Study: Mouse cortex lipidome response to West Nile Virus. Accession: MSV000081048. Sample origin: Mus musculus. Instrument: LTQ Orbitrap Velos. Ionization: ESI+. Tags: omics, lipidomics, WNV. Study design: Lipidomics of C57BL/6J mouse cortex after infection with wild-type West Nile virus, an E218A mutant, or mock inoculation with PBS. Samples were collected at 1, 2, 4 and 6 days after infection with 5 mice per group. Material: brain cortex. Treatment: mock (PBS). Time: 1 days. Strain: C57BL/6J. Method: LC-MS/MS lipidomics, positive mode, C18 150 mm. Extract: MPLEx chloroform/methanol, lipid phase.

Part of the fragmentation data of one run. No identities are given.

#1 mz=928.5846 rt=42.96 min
# M/Z, Height
286.9470, 100
623.5302, 90
287.9135, 11
664.6466, 10
883.5424, 5
663.5986, 4
671.3240, 4
672.3905, 4
841.5220, 3
910.6104, 3

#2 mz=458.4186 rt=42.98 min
# M/Z, Height
325.2711, 100
174.0985, 60
440.4306, 9
156.0986, 7
326.2960, 5
175.0704, 3
441.5306, 2

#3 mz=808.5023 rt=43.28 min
# M/Z, Height
623.5236, 100
667.5260, 28
183.9796, 11
710.4841, 6
790.5615, 4
666.5256, 3
385.2347, 3
624.2109, 2
313.2604, 2

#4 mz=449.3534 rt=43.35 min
# M/Z, Height
309.1187, 100
141.0273, 73
308.1496, 71
291.1525, 64
142.1477, 50
431.3620, 45
290.1960, 45
289.1961, 38
307.1718, 24
99.1183, 13

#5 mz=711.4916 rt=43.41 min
# M/Z, Height
263.2556, 100
262.2524, 85
264.2581, 32
119.0851, 23
280.2625, 9
251.2564, 9
155.0108, 9
250.2519, 8
281.2665, 7
282.2709, 5

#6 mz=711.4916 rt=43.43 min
# M/Z, Height
530.5892, 100
263.2435, 68
262.1803, 41
529.5782, 34
531.5583, 31
532.4745, 23
613.6853, 19
528.4431, 17
548.7380, 16
653.5267, 15

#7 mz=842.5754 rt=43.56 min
# M/Z, Height
622.4509, 100
824.6216, 77
842.5839, 65
662.5510, 48
184.0623, 18
524.4952, 15
806.6633, 14
217.9176, 10
657.6288, 9
757.8572, 7

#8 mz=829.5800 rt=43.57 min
# M/Z, Height
219.1089, 100
811.6613, 39
786.4910, 38
688.5286, 24
203.1758, 15
184.0631, 14
749.6339, 12
742.4531, 12
731.4703, 10
770.6700, 9

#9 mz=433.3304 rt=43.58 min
# M/Z, Height
98.9840, 100
350.2411, 77
416.2885, 72
208.0694, 45
149.0230, 13
170.0959, 13
292.2991, 13
210.9497, 11
208.9525, 10
226.2522, 4

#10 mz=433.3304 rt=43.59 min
# M/Z, Height
320.8763, 100
322.9232, 82
416.3318, 72
350.2531, 44
208.2045, 18
318.9406, 12
415.6580, 12
210.9609, 9
209.0112, 9
170.0892, 7

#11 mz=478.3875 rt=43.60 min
# M/Z, Height
460.4936, 100
197.0781, 26
461.3581, 23
365.2184, 12
251.1858, 11
419.0373, 10
268.2612, 5
406.3365, 5
288.2335, 4

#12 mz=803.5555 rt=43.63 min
# M/Z, Height
786.4421, 100
219.1709, 69
220.1533, 55
221.1095, 15
760.5513, 13
662.5734, 12
785.2090, 12
730.5568, 11
561.8184, 10
729.4353, 7

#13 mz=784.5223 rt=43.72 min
# M/Z, Height
184.0728, 100
219.1736, 69
220.1772, 37
686.4371, 19
203.1423, 18
437.3370, 13
346.1745, 13
260.1642, 11
163.1110, 9
687.7040, 8

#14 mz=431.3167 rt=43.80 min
# M/Z, Height
414.3210, 100
348.2674, 52
206.0362, 38
170.1105, 21
343.1096, 15
349.3403, 5
292.2612, 3
207.1509, 2

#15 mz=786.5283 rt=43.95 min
# M/Z, Height
184.0497, 100
427.2019, 36
417.2864, 32
356.1678, 28
367.2938, 24
646.6191, 24
437.2665, 21
758.6246, 19
742.4939, 16
546.4283, 16

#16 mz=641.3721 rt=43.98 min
# M/Z, Height
194.9162, 100
578.5443, 69
623.5716, 22
365.3392, 19
596.8500, 12
567.3318, 11
469.3984, 9
624.4888, 9
345.2546, 9
580.9677, 9

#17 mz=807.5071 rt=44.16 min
# M/Z, Height
589.3724, 100
370.1542, 52
588.3579, 47
371.1680, 33
241.0846, 8
666.5331, 4
242.1221, 3

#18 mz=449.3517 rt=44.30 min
# M/Z, Height
142.1549, 100
291.1641, 81
290.0106, 80
140.9794, 56
308.1651, 56
431.4386, 29
359.3810, 19
432.4426, 12
99.1083, 11
333.3080, 9

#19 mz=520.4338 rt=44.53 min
# M/Z, Height
478.4826, 100
444.8204, 77
464.2412, 46
193.9379, 40
503.1989, 30
501.5541, 26
502.3690, 23
386.3081, 20
507.2455, 17
259.1927, 15

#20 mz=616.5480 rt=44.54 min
# M/Z, Height
264.3253, 100
524.1954, 27
598.7529, 26
335.2948, 15
290.1637, 13
325.2752, 12
149.0225, 10
264.9644, 8
588.5948, 7

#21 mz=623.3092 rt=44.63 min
# M/Z, Height
313.1991, 100
367.1896, 19
239.1402, 14
197.1647, 12
311.2212, 11
173.0888, 10
168.9755, 9
201.1338, 9
145.0946, 9
293.1804, 9

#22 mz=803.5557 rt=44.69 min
# M/Z, Height
786.4763, 100
649.4699, 79
219.0599, 48
785.6744, 38
220.1482, 37
803.5597, 18
730.4604, 15
184.0205, 14
221.1650, 10
760.5953, 9

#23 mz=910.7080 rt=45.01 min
# M/Z, Height
650.5012, 100
648.5683, 56
649.5186, 45
725.5812, 33
284.0483, 11
823.3831, 11
647.5061, 10
282.9291, 9
284.9975, 9
628.6220, 9

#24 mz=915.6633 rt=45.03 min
# M/Z, Height
469.3767, 100
897.4993, 30
818.6671, 19
632.4299, 12
771.5856, 9
817.7618, 8
675.5349, 7
709.5511, 7
855.5243, 6
565.4161, 6

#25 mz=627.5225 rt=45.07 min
# M/Z, Height
340.2440, 100
341.2568, 69
339.2138, 56
270.2022, 8
269.2176, 6
271.1363, 4
203.1076, 3
322.3022, 3
343.2885, 3
395.3048, 3

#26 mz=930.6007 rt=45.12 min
# M/Z, Height
625.5594, 100
286.9273, 42
843.5040, 8
287.9100, 8
626.2223, 5
666.5692, 3
885.4869, 3

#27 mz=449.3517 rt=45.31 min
# M/Z, Height
290.1105, 100
291.0895, 91
141.0378, 90
142.0351, 63
289.1051, 40
431.2964, 19
309.1501, 18
308.1986, 16
149.0421, 11
99.0993, 9

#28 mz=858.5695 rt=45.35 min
# M/Z, Height
207.9978, 100
184.0730, 43
673.5105, 34
651.5252, 21
120.9657, 20
841.3226, 14
209.0017, 12
775.2870, 10
110.0205, 7
210.0046, 6

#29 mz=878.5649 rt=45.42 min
# M/Z, Height
183.9488, 100
791.5321, 16
550.3950, 5
653.6017, 4
790.0226, 4
792.6882, 3
568.4353, 3
860.6146, 2

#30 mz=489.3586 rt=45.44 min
# M/Z, Height
472.3280, 100
471.3703, 66
350.3444, 37
406.3181, 25
388.3310, 7
208.0366, 6
206.0181, 6
473.3543, 5

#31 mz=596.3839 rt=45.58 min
# M/Z, Height
439.2025, 100
495.2646, 44
383.1398, 13
551.3277, 7

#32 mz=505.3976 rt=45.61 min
# M/Z, Height
460.2339, 100
487.4028, 95
470.4675, 32
434.2975, 14
426.3486, 10
463.4486, 9
355.0818, 9
123.1210, 9
496.9353, 9
222.0687, 8

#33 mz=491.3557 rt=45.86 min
# M/Z, Height
473.3706, 100
474.3921, 46
350.3714, 27
437.4522, 20
449.1571, 18
123.1370, 17
419.4854, 15
345.2360, 14
455.3863, 8
416.9385, 7

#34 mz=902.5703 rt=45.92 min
# M/Z, Height
843.5463, 100
719.5164, 14
842.6201, 14
815.5569, 10
884.7869, 10
227.1485, 10
718.5070, 8
717.5740, 7
844.6770, 3
885.7860, 3

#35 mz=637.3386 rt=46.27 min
# M/Z, Height
581.2236, 100
431.2166, 8
432.2328, 5
376.1864, 4
375.1241, 3
582.0963, 3
311.3036, 2

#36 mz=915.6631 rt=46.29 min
# M/Z, Height
469.3321, 100
897.5988, 12
829.5746, 11
830.6180, 9
627.6736, 6
770.7266, 4
736.4672, 4
265.9805, 4
818.6281, 3
612.3652, 3

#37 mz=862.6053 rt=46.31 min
# M/Z, Height
677.6455, 100
777.6139, 75
775.6631, 51
764.5930, 43
862.5927, 28
803.2593, 25
771.4675, 17
676.6796, 16
675.3853, 16
606.2354, 9

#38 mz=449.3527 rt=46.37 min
# M/Z, Height
291.1375, 100
290.1805, 95
141.0767, 54
142.0945, 47
431.4462, 41
289.1014, 38
309.2175, 16
99.1382, 11
143.1164, 10
85.1223, 10

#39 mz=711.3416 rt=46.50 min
# M/Z, Height
530.5905, 100
373.2239, 78
587.6798, 76
549.6364, 73
533.6212, 45
681.1903, 38
667.6292, 34
692.6282, 32
461.1512, 32
392.4257, 31

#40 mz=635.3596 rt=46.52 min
# M/Z, Height
429.1786, 100
579.3864, 23
225.0522, 22
243.0688, 17
281.2611, 17
253.1239, 16
337.2316, 15
299.2064, 10
207.0934, 7
161.0764, 7

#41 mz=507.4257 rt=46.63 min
# M/Z, Height
462.3732, 100
489.5758, 23
461.4074, 16
417.5132, 7
475.5056, 3

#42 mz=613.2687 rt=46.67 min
# M/Z, Height
327.3444, 100
269.1713, 30
307.8759, 11
595.5439, 10
171.0631, 7
277.2167, 7
255.1855, 7
484.8484, 6
323.2871, 5
440.5380, 4

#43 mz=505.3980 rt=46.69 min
# M/Z, Height
473.4501, 100
487.4521, 86
460.4008, 73
488.3354, 70
235.0611, 21
451.8722, 21
445.4066, 17
459.3690, 16
496.8766, 13
429.3618, 12

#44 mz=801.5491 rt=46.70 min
# M/Z, Height
742.5938, 100
219.0911, 87
783.6613, 56
183.9891, 52
784.4504, 51
703.4020, 36
758.8577, 28
756.5238, 23
741.5823, 19
617.3184, 18

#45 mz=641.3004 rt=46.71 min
# M/Z, Height
426.4471, 100
401.3848, 57
578.7790, 56
575.9622, 50
313.3745, 43
623.4515, 32
428.3738, 20
290.9559, 16
159.0645, 15
470.4348, 12

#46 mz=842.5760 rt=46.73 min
# M/Z, Height
198.9736, 100
184.0728, 22
510.2081, 8
216.9825, 8
199.9773, 7
538.2623, 7
509.1993, 5
107.0860, 5
514.2405, 5
93.0696, 5

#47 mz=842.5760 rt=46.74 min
# M/Z, Height
783.4803, 100
625.7227, 91
198.9911, 70
688.5292, 26
701.2457, 25
666.5972, 23
560.3887, 21
757.7266, 21
718.5079, 18
824.6742, 17

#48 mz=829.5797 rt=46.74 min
# M/Z, Height
184.0730, 100
219.1737, 51
742.4461, 20
178.9713, 12
185.0764, 11
673.5150, 9
646.4824, 8
741.4167, 5
604.8781, 4
470.8072, 4

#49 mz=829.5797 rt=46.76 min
# M/Z, Height
770.5726, 100
742.6943, 87
646.6368, 52
786.6840, 41
673.6635, 37
744.2546, 26
743.4724, 24
526.4584, 16
645.7227, 15
812.4537, 14

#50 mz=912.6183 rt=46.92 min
# M/Z, Height
727.6729, 100
853.7056, 78
577.6595, 54
827.5433, 51
894.6830, 42
825.5763, 38
729.4985, 32
854.6404, 24
287.0222, 22
487.5163, 19

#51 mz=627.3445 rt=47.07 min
# M/Z, Height
340.3832, 100
341.3370, 91
342.3079, 73
339.3326, 65
343.3173, 56
287.3096, 9
522.3664, 9
452.5369, 8
263.2146, 8
204.1415, 6

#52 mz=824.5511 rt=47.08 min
# M/Z, Height
605.4565, 100
387.3309, 87
810.5020, 78
310.2948, 69
726.7228, 64
606.4191, 53
568.4550, 52
819.5175, 46
540.0471, 43
529.5543, 40

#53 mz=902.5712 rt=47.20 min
# M/Z, Height
815.5425, 100
717.5398, 38
884.6088, 31
843.4469, 18
816.4434, 15
804.5046, 14
286.9614, 13
842.5100, 12
859.3574, 11
817.8756, 10

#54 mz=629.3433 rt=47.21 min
# M/Z, Height
345.2831, 100
341.3475, 91
344.3825, 74
432.4303, 61
554.6898, 54
612.4307, 46
289.2293, 36
573.3627, 30
490.4239, 28
343.3525, 28

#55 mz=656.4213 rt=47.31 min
# M/Z, Height
611.4663, 100
600.5871, 8
599.2086, 3
187.0902, 3
171.1955, 2

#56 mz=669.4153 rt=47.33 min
# M/Z, Height
624.4811, 100
611.4476, 75
651.7064, 57
637.2848, 44
613.4437, 31
610.7710, 25
606.5306, 23
595.5660, 21
269.2193, 20
653.0107, 20

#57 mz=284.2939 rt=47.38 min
# M/Z, Height
266.2340, 100
248.1802, 58
267.2382, 26
249.1784, 12
265.1662, 5
213.2228, 4
150.1427, 3
199.1421, 3
171.2116, 3
185.2005, 3

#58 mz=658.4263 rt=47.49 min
# M/Z, Height
501.2449, 100
557.3074, 83
500.2422, 62
556.3044, 27
613.3696, 21
499.2389, 8
445.1831, 4
444.1794, 3
555.3007, 2
612.3616, 2

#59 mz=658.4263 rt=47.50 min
# M/Z, Height
613.3989, 100
612.5047, 9
595.4559, 9
371.3123, 6
469.5368, 3
483.4960, 3
640.3420, 2

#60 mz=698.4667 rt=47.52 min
# M/Z, Height
611.5774, 100
642.2755, 54
618.5717, 30
186.1177, 28
212.0405, 28
165.0608, 28
199.1442, 28
616.4050, 24
264.2141, 23
653.0046, 21

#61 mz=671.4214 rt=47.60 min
# M/Z, Height
612.3853, 100
545.4326, 71
653.4774, 68
654.5076, 44
608.4073, 31
613.3461, 26
611.5925, 20
311.3530, 20
626.4575, 16
573.6156, 12

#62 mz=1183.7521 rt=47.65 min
# M/Z, Height
1122.2350, 100
900.6340, 94
515.1521, 89
1165.9934, 79
897.7332, 66
1125.9244, 65
793.6367, 64
996.4653, 62
833.0574, 57
1042.8188, 57

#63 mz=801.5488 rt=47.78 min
# M/Z, Height
743.4595, 100
742.0000, 86
613.6937, 62
520.2859, 50
769.9391, 35
742.6532, 26
543.1627, 24

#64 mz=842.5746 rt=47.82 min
# M/Z, Height
824.6274, 100
783.2604, 77
669.7264, 41
822.3259, 38
659.5051, 35
701.5938, 29
757.2822, 26
719.7354, 19
246.1868, 17
727.5050, 13

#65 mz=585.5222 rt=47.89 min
# M/Z, Height
269.1982, 100
203.1176, 45
567.5552, 29
287.2865, 28
281.2394, 27
353.3256, 18
171.1205, 12
271.2733, 11
225.2382, 10
568.4235, 10

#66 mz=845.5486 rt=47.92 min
# M/Z, Height
704.5479, 100
758.5732, 88
463.4333, 58
505.2587, 49
461.3318, 48
660.6900, 48
383.3337, 46
531.1321, 44
677.4510, 39
729.3583, 37

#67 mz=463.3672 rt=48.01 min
# M/Z, Height
445.3503, 100
446.2380, 53
351.1813, 36
305.1096, 35
391.3784, 32
380.2197, 30
304.0766, 24
291.1907, 23
290.2355, 20
379.4514, 18

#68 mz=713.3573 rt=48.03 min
# M/Z, Height
572.6182, 100
658.5149, 17
532.6389, 13
264.3195, 12
533.4890, 11
695.7037, 11
696.4523, 8
589.5243, 7
578.8764, 6
221.2073, 5

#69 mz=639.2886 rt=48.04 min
# M/Z, Height
639.2890, 100
451.1292, 10
450.1331, 8
449.1302, 3
99.0262, 3
147.1165, 2
101.0220, 2
189.1631, 1
370.1659, 1
395.0656, 1

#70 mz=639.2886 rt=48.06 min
# M/Z, Height
639.2913, 100
353.2210, 41
451.1347, 11
452.1498, 7
371.0232, 6
373.0771, 4
450.1451, 4
583.3011, 4
269.0945, 2
372.0686, 2

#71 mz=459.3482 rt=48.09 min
# M/Z, Height
442.3534, 100
376.2453, 53
459.3453, 38
206.0069, 19
170.0577, 7
443.3236, 5
256.2578, 5
254.3083, 5

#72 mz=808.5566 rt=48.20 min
# M/Z, Height
184.0729, 100
207.9973, 13
185.0769, 11
623.4955, 7
186.0767, 6
294.3131, 5
358.3429, 4
601.5322, 4
792.3154, 4
805.7949, 4

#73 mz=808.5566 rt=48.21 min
# M/Z, Height
623.6368, 100
667.5758, 62
482.3381, 42
790.6930, 35
207.9233, 31
601.5729, 23
421.2732, 22
721.4703, 20
710.5568, 19
184.0336, 14

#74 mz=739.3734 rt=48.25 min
# M/Z, Height
722.2234, 100
603.5239, 51
681.6597, 50
723.4553, 34
265.2712, 34
641.6599, 28
683.2202, 27
303.3591, 24
285.2699, 23
694.5212, 18

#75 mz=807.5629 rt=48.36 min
# M/Z, Height
184.0346, 100
789.6797, 75
608.7122, 68
747.5699, 52
370.1314, 52
623.4689, 46
764.4526, 41
373.1700, 38
762.5424, 34
185.1801, 34

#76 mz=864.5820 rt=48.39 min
# M/Z, Height
184.0262, 100
784.5219, 87
258.0996, 76
607.5480, 60
763.5869, 54
846.6355, 32
324.2176, 31
681.4635, 25
627.5886, 21
566.3110, 19

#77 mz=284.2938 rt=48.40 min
# M/Z, Height
266.2349, 100
248.1997, 59
267.2220, 30
249.2521, 15
213.2508, 4
136.0674, 4
247.2037, 4
166.2155, 4
143.1323, 3
227.1731, 3

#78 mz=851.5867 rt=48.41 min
# M/Z, Height
102.0547, 100
732.5726, 47
184.0728, 36
588.5294, 12
104.9920, 12
243.9951, 10
772.5685, 9
142.9384, 7
279.2671, 6
286.9801, 6

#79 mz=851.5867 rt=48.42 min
# M/Z, Height
607.5393, 100
806.5326, 32
324.2813, 31
566.2661, 28
385.2801, 19
732.6782, 15
833.6250, 8
666.5291, 7
496.3671, 5
772.6423, 4

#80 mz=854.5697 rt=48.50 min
# M/Z, Height
854.5649, 100
183.9561, 26
767.5861, 17
795.6488, 14
836.6858, 9
794.6503, 4
568.5295, 3
837.5487, 2
768.6813, 2
732.8011, 2

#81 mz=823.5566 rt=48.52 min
# M/Z, Height
637.7333, 100
787.7006, 95
481.3175, 91
617.1924, 87
605.6576, 81
513.2787, 76
270.2097, 75
476.9394, 73
628.6656, 71
725.4592, 55

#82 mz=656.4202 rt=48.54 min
# M/Z, Height
499.2385, 100
555.3015, 69
611.3639, 16
443.1760, 4

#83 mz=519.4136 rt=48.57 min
# M/Z, Height
501.4962, 100
503.1806, 52
252.1804, 30
504.3151, 30
500.8361, 26
490.5594, 21
390.3691, 18
399.3271, 16
159.1608, 15
389.3632, 15

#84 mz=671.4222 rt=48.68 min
# M/Z, Height
385.2342, 100
612.3951, 13
613.4009, 7
653.3837, 7
608.5681, 7
269.2395, 6
203.1690, 5
171.0815, 3
626.4670, 3
625.4554, 3

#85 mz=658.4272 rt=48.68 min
# M/Z, Height
501.2454, 100
557.3080, 83
500.2427, 60
556.3054, 30
613.3702, 23
499.2389, 9
445.1821, 3
444.1795, 3
612.3683, 3
555.3027, 2

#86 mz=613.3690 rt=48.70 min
# M/Z, Height
501.2452, 100
500.2425, 48
557.3077, 26
445.1825, 10
444.1795, 9
499.2386, 6
556.3054, 5
613.3696, 2

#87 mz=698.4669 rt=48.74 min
# M/Z, Height
469.3351, 100
680.5530, 35
470.3686, 28
528.4714, 28
576.7176, 23
571.4429, 22
460.2787, 21
419.3627, 21
633.2920, 18
573.6263, 13

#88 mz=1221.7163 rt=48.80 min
# M/Z, Height
611.4646, 100
499.2672, 58
555.2603, 43
685.3753, 12
1185.9060, 10
1005.8033, 6
1089.5166, 5
612.2747, 5
582.5645, 3
1204.4037, 2

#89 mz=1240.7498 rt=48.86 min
# M/Z, Height
1222.9138, 100
1222.1465, 46
942.1991, 29
1183.5641, 26
651.7698, 24
1195.8584, 22
615.6870, 21
590.5319, 20
1069.0424, 19
851.7517, 18

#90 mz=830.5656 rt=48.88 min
# M/Z, Height
183.9930, 100
771.5625, 10
520.5321, 10
577.4044, 7
645.3576, 7
624.7834, 6
705.5120, 5
812.7815, 4
729.6201, 3
772.4326, 3

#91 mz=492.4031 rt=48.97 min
# M/Z, Height
284.2946, 100
181.0589, 69
127.0121, 63
209.0533, 45
222.0852, 26
149.0231, 22
282.2787, 19
474.3320, 15
125.0150, 8
285.2981, 7

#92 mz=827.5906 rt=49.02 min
# M/Z, Height
184.0729, 100
102.0548, 15
185.0767, 14
124.9997, 6
104.1067, 4
186.0775, 3

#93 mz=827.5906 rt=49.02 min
# M/Z, Height
809.6260, 100
583.5331, 18
184.0108, 10
782.4574, 10
542.2404, 9
324.3179, 6
645.8878, 4
644.6223, 4
361.3239, 4
496.3280, 3

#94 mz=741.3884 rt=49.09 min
# M/Z, Height
724.3478, 100
600.5536, 51
599.5647, 37
578.6299, 20
678.4998, 19
184.0745, 18
696.3400, 16
561.5672, 13
722.6462, 13
560.6388, 12

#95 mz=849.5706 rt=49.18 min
# M/Z, Height
184.0730, 100
100.1118, 28
185.0766, 11
578.5227, 7
654.5464, 7
651.5147, 7
106.8495, 5
583.6193, 5
511.3627, 5
98.0600, 5

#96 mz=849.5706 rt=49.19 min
# M/Z, Height
751.5353, 100
651.4706, 83
790.5740, 71
652.6583, 54
831.6096, 54
791.5222, 43
654.7130, 42
757.4750, 28
228.1107, 27
649.7151, 21

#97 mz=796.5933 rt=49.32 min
# M/Z, Height
579.6014, 100
625.5919, 69
578.8130, 45
577.4944, 37
580.5741, 12
339.2454, 11
698.5409, 11
530.1661, 7
691.6533, 6
737.6112, 6

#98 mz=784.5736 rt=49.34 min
# M/Z, Height
184.0631, 100
185.0560, 52
723.5933, 20
643.4554, 18
721.5645, 11
528.4705, 9
220.0923, 9
380.3567, 9
740.4001, 8
741.8005, 6

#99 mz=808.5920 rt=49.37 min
# M/Z, Height
184.0713, 100
667.6101, 62
790.6122, 20
623.5244, 18
185.0063, 18
651.6182, 14
577.5951, 11
609.7126, 10
747.6180, 7
791.6276, 6

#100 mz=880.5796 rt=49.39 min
# M/Z, Height
184.0199, 100
793.6351, 49
850.0225, 11
451.4509, 6
369.3390, 5
822.5287, 5
862.7169, 5
552.5939, 5
740.7693, 4
647.5034, 4
